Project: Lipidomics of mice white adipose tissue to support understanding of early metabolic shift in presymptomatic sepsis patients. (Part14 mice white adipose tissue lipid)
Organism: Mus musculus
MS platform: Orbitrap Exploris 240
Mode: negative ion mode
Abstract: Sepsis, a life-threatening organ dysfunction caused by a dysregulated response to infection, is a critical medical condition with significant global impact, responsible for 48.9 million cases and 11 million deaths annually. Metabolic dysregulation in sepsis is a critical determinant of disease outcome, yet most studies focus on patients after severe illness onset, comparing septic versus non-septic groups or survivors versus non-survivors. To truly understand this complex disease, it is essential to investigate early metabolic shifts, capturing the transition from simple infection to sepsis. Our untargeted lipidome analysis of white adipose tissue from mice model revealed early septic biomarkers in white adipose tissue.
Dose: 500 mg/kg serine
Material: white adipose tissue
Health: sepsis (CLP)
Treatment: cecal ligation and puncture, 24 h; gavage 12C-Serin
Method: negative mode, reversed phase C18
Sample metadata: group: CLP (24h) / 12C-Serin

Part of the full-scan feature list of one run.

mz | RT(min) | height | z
1063.126 | 8.05 | 2.0e5 | -
1086.130 | 8.05 | 1.5e5 | -
1027.194 | 8.06 | 3.7e5 | -
1067.205 | 8.06 | 1.9e5 | -
715.512 | 8.06 | 1.7e5 | -
1073.179 | 8.06 | 1.5e5 | -
1101.134 | 8.07 | 3.5e5 | 1
1056.097 | 8.07 | 2.3e5 | -
1063.228 | 8.07 | 2.2e5 | -
1118.139 | 8.07 | 2.1e5 | -
1091.179 | 8.07 | 1.6e5 | -
1091.105 | 8.09 | 4.2e5 | -
1054.091 | 8.09 | 2.5e5 | -
1019.221 | 8.10 | 9.8e5 | -
389.094 | 8.10 | 5.7e5 | -
298.047 | 8.10 | 5.6e5 | -
1037.087 | 8.10 | 5.4e5 | -
953.130 | 8.10 | 4.1e5 | -
299.044 | 8.10 | 4.0e5 | -
954.128 | 8.10 | 4.0e5 | 1
997.123 | 8.10 | 3.9e5 | -
987.211 | 8.10 | 1.9e5 | -
985.213 | 8.10 | 1.9e5 | -
1020.221 | 8.11 | 1.0e6 | -
225.025 | 8.11 | 9.9e5 | -
669.120 | 8.11 | 5.4e5 | -
742.160 | 8.11 | 4.6e5 | -
508.122 | 8.11 | 4.4e5 | -
1067.068 | 8.11 | 3.5e5 | -
953.109 | 8.11 | 3.1e5 | -
931.224 | 8.11 | 2.5e5 | -
315.058 | 8.11 | 1.9e5 | -
227.494 | 8.11 | 1.9e5 | -
320.886 | 8.11 | 1.7e5 | -
729.176 | 8.12 | 2.8e5 | 1
1038.131 | 8.12 | 2.7e5 | -
1089.184 | 8.12 | 2.5e5 | -
1034.156 | 8.12 | 2.3e5 | 1
201.071 | 8.12 | 2.1e5 | -
570.847 | 8.12 | 2.0e5 | -
509.119 | 8.12 | 2.0e5 | -
237.812 | 8.12 | 1.5e5 | -
507.121 | 8.13 | 7.5e5 | -
579.070 | 8.13 | 6.3e5 | 1
203.074 | 8.13 | 3.7e5 | -
1071.064 | 8.13 | 3.7e5 | 1
1100.133 | 8.13 | 3.4e5 | -
995.124 | 8.13 | 3.0e5 | 1
1066.208 | 8.13 | 2.7e5 | -
1057.100 | 8.13 | 2.7e5 | -
998.122 | 8.13 | 2.5e5 | -
667.141 | 8.13 | 2.5e5 | -
1049.158 | 8.13 | 2.1e5 | -
1071.180 | 8.13 | 1.9e5 | 1
248.900 | 8.13 | 1.7e5 | -
1026.195 | 8.14 | 9.5e5 | -
1054.156 | 8.14 | 9.3e5 | -
976.233 | 8.14 | 4.3e5 | -
741.159 | 8.14 | 3.9e5 | -
1005.152 | 8.14 | 3.1e5 | 1
973.221 | 8.14 | 3.1e5 | 1
372.901 | 8.14 | 3.0e5 | -
670.120 | 8.14 | 3.0e5 | -
1118.138 | 8.14 | 2.8e5 | 1
982.228 | 8.14 | 2.8e5 | -
1103.134 | 8.14 | 2.7e5 | -
378.918 | 8.14 | 2.0e5 | -
1064.225 | 8.14 | 2.0e5 | -
986.213 | 8.14 | 1.9e5 | -
508.876 | 8.14 | 1.7e5 | -
502.859 | 8.14 | 1.7e5 | -
203.087 | 8.15 | 9.4e5 | -
1068.066 | 8.15 | 7.6e5 | 1
1110.107 | 8.15 | 2.9e5 | 1
852.574 | 8.15 | 2.1e5 | -
939.178 | 8.15 | 2.0e5 | -
1090.181 | 8.15 | 1.9e5 | -
1055.094 | 8.16 | 4.0e5 | -
1029.098 | 8.16 | 3.2e5 | -
995.196 | 8.16 | 2.7e5 | 1
993.200 | 8.16 | 2.3e5 | -
941.266 | 8.16 | 1.9e5 | -
594.122 | 8.16 | 1.8e5 | -
999.121 | 8.16 | 1.7e5 | -
937.180 | 8.17 | 1.7e5 | -
967.101 | 8.18 | 2.0e5 | -
749.134 | 8.19 | 7.9e5 | 1
1028.098 | 8.19 | 3.0e5 | -
894.481 | 8.19 | 1.8e5 | -
978.126 | 8.19 | 1.6e5 | -
1091.179 | 8.19 | 1.4e5 | -
321.904 | 8.19 | 1.3e5 | -
227.496 | 8.19 | 1.3e5 | -
1065.209 | 8.20 | 2.6e5 | -
832.511 | 8.20 | 2.4e5 | -
976.129 | 8.20 | 2.3e5 | -
818.177 | 8.22 | 4.7e5 | 1
744.227 | 8.22 | 2.4e5 | -
365.884 | 8.22 | 2.0e5 | -
865.591 | 8.23 | 5.8e5 | 1
970.084 | 8.23 | 3.6e5 | -
927.562 | 8.23 | 3.6e5 | 2
671.099 | 8.23 | 2.1e5 | 1
811.127 | 8.23 | 1.8e5 | 1
896.562 | 8.23 | 1.8e5 | -
1001.094 | 8.23 | 1.4e5 | 1
803.196 | 8.23 | 1.3e5 | 1
859.185 | 8.24 | 3.9e5 | 1
892.172 | 8.24 | 3.3e5 | -
653.089 | 8.24 | 2.9e5 | -
995.548 | 8.24 | 2.4e5 | 1
744.052 | 8.24 | 2.2e5 | -
918.206 | 8.24 | 2.2e5 | -
877.214 | 8.24 | 2.1e5 | 1
945.082 | 8.24 | 2.0e5 | -
977.125 | 8.24 | 1.4e5 | -
949.088 | 8.24 | 1.4e5 | -
817.178 | 8.25 | 8.8e5 | -
960.051 | 8.25 | 8.3e5 | 1
930.113 | 8.26 | 5.4e5 | 1
920.082 | 8.26 | 3.7e5 | 1
787.575 | 8.26 | 2.1e5 | -
877.157 | 8.26 | 1.9e5 | -
972.080 | 8.26 | 1.6e5 | -
958.054 | 8.27 | 6.6e5 | 1
968.088 | 8.27 | 4.5e5 | 1
854.591 | 8.27 | 2.6e5 | -
933.577 | 8.27 | 2.1e5 | 1
946.085 | 8.27 | 1.9e5 | -
982.087 | 8.27 | 1.9e5 | 1
912.453 | 8.27 | 1.8e5 | -
946.155 | 8.27 | 1.6e5 | -
521.083 | 8.28 | 6.5e5 | 1
796.598 | 8.28 | 5.0e5 | -
569.086 | 8.28 | 3.7e5 | 1
881.193 | 8.28 | 2.3e5 | 1
844.465 | 8.29 | 2.9e5 | 1
971.082 | 8.30 | 2.1e5 | -
1057.043 | 8.30 | 1.1e5 | -
782.495 | 8.31 | 4.8e5 | 1
880.195 | 8.31 | 3.0e5 | -
879.195 | 8.31 | 2.9e5 | -
876.158 | 8.31 | 2.8e5 | -
523.081 | 8.31 | 2.0e5 | 1
850.482 | 8.31 | 1.5e5 | -
1145.093 | 8.31 | 1.4e5 | 1
1085.129 | 8.35 | 2.0e5 | -
820.186 | 8.35 | 1.9e5 | 1
793.170 | 8.35 | 1.8e5 | -
892.085 | 8.36 | 8.6e5 | 1
1086.129 | 8.36 | 2.3e5 | 1
876.469 | 8.36 | 1.9e5 | -
794.170 | 8.36 | 1.5e5 | -
882.056 | 8.37 | 3.1e5 | 1
795.166 | 8.37 | 2.0e5 | 1
810.565 | 8.37 | 2.0e5 | -
1005.167 | 8.37 | 1.2e5 | -
902.113 | 8.38 | 5.1e5 | 1
814.500 | 8.38 | 3.3e5 | 1
937.181 | 8.38 | 2.5e5 | 1
897.084 | 8.38 | 1.2e5 | -
944.458 | 8.38 | 1.1e5 | -
877.473 | 8.39 | 1.1e5 | -
929.132 | 8.42 | 1.8e5 | 1
963.124 | 8.42 | 1.4e5 | -
852.063 | 8.43 | 1.5e5 | 1
843.167 | 8.43 | 1.1e5 | 1
893.156 | 8.44 | 5.6e5 | 1
992.072 | 8.44 | 3.5e5 | 1
1007.150 | 8.44 | 2.2e5 | 1
982.043 | 8.47 | 2.3e5 | 1
984.041 | 8.48 | 2.5e5 | 1
952.051 | 8.48 | 1.3e5 | 1
751.310 | 8.49 | 1.7e5 | -
748.309 | 8.50 | 4.0e5 | -
817.157 | 8.50 | 1.4e5 | -
818.158 | 8.50 | 1.3e5 | -
954.050 | 8.51 | 1.2e5 | 1
758.338 | 8.52 | 1.6e5 | 1
750.306 | 8.53 | 3.8e5 | -
749.313 | 8.53 | 1.7e5 | -
752.304 | 8.54 | 1.4e5 | 1
808.510 | 8.55 | 3.1e5 | 1
1118.009 | 8.56 | 2.1e5 | -
953.122 | 8.56 | 2.0e5 | 1
257.819 | 8.56 | 1.9e5 | -
938.468 | 8.56 | 1.4e5 | 1
870.481 | 8.58 | 2.1e5 | 1
1097.086 | 8.58 | 1.8e5 | 1
1116.011 | 8.58 | 1.8e5 | 1
1107.980 | 8.59 | 3.9e5 | 1
840.575 | 8.59 | 1.2e5 | 1
1052.040 | 8.60 | 1.3e5 | 1
1119.010 | 8.60 | 1.3e5 | 1
1105.982 | 8.61 | 2.5e5 | 1
772.528 | 8.62 | 4.8e5 | 1
352.854 | 8.63 | 2.0e5 | -
1097.952 | 8.75 | 1.2e5 | 1
968.083 | 8.78 | 1.6e5 | 1
1026.070 | 8.79 | 1.9e5 | 1
